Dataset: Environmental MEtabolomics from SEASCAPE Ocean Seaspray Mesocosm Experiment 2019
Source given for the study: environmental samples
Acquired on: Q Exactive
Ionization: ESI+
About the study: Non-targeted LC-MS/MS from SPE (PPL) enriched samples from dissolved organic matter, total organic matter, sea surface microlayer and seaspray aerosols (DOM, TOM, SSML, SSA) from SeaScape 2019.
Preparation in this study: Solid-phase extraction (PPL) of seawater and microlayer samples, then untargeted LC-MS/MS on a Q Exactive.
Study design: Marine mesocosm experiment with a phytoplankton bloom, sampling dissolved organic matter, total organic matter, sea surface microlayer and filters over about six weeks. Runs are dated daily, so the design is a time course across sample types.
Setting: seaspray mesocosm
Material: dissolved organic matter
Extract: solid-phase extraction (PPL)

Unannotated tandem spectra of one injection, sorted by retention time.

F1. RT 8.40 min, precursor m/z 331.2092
331.2094 : 100
229.1825 : 1

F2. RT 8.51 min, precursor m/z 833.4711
833.4706 : 100

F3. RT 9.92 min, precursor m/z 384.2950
366.2405 : 47
338.1782 : 49
172.1119 : 100

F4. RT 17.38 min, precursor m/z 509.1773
509.1774 : 100
423.1042 : 5
321.1686 : 3
257.0773 : 5
253.1061 : 2
235.0957 : 3
184.0724 : 4
171.0042 : 5
149.0225 : 5
69.0697 : 2

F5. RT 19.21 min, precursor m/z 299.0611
281.1904 : 69
281.1521 : 63
271.2046 : 57
271.1100 : 56
257.1888 : 44
257.1529 : 53
253.1929 : 100
253.1578 : 67
243.1383 : 38
243.1164 : 37
239.1779 : 72
239.1419 : 62
229.1223 : 41
225.1260 : 83
197.1314 : 47
187.1459 : 35
187.1099 : 69
183.1160 : 64
177.0531 : 78
171.1163 : 54
169.0996 : 61
157.1008 : 56
145.1007 : 54
143.0851 : 49
119.0840 : 62
109.1001 : 71
107.0850 : 54
95.0851 : 56

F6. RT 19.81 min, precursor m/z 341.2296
341.2284 : 100
323.2439 : 1
323.2004 : 2
281.1890 : 1
257.1528 : 1
257.0324 : 1
246.1184 : 1
219.9077 : 1
199.1476 : 1
193.0487 : 2
171.1153 : 1
169.1012 : 1
159.9659 : 1
157.0999 : 1
149.0227 : 2
133.1011 : 1
109.1006 : 1
104.9429 : 1
92.0481 : 1
87.0268 : 1
86.9528 : 1
86.0267 : 1
67.9837 : 1
56.8961 : 1

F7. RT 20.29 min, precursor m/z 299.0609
285.0261 : 83
284.1186 : 69
281.1897 : 100
271.1454 : 72
270.1382 : 41
257.1888 : 48
253.1935 : 53
253.1572 : 70
247.0809 : 44
239.1772 : 87
239.1426 : 74
211.7516 : 47
211.1109 : 47
196.9854 : 59
195.7827 : 39
171.1159 : 45
169.1007 : 49
161.0963 : 38
152.0195 : 45
133.1011 : 41
120.0838 : 38
107.9650 : 40
98.1347 : 38
95.0850 : 42
95.0675 : 40
83.0852 : 42
65.0763 : 39
53.0243 : 38

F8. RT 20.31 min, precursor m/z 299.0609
286.6905 : 50
284.1207 : 89
281.1885 : 98
271.2041 : 75
267.1395 : 49
257.1528 : 65
239.1779 : 73
239.1421 : 54
225.1620 : 100
211.1476 : 90
200.0655 : 44
197.1304 : 73
193.1015 : 51
185.1309 : 49
185.0942 : 42
159.1158 : 51
155.0851 : 53
150.8783 : 41
143.0845 : 49
133.1007 : 83
124.0462 : 51
109.1004 : 74
107.0854 : 47
95.0849 : 73
92.9406 : 44
85.0838 : 65
63.9824 : 39
62.9551 : 42

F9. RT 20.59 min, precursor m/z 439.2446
439.2406 : 100
421.3116 : 10
239.1828 : 7
213.1636 : 6
213.1251 : 7
199.1247 : 6
187.1474 : 6
185.1317 : 6
175.1112 : 6
171.1165 : 9
159.1168 : 11
151.1105 : 6
145.1006 : 6
137.1327 : 9
135.1167 : 15
135.0801 : 8
133.1006 : 6
123.1168 : 15
123.0799 : 9
121.1011 : 16
109.1008 : 13
109.0649 : 9
107.0852 : 12
97.1007 : 10
95.0852 : 17
93.0695 : 6
81.0700 : 9
61.9378 : 6

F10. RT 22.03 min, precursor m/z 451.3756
451.3736 : 100
443.2213 : 5
319.3700 : 5
297.7703 : 5
263.9863 : 5
213.1274 : 5
197.8444 : 4
196.0151 : 5
163.1477 : 4
135.1159 : 5
125.0498 : 4
123.1166 : 11
109.1006 : 8
107.0849 : 5
95.0851 : 8
81.0696 : 8
77.8825 : 4
73.9873 : 4
68.9947 : 7
62.9790 : 4

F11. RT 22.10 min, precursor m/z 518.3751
417.2546 : 19
361.1922 : 100
305.1296 : 16

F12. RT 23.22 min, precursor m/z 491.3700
491.3703 : 100
481.3847 : 6
304.1560 : 7
290.1253 : 6
211.9525 : 5
192.7743 : 6
163.1491 : 9
157.8651 : 6
137.1331 : 7
128.1449 : 7
109.1012 : 14
101.1126 : 6
95.0858 : 9
95.0214 : 6
83.0853 : 6
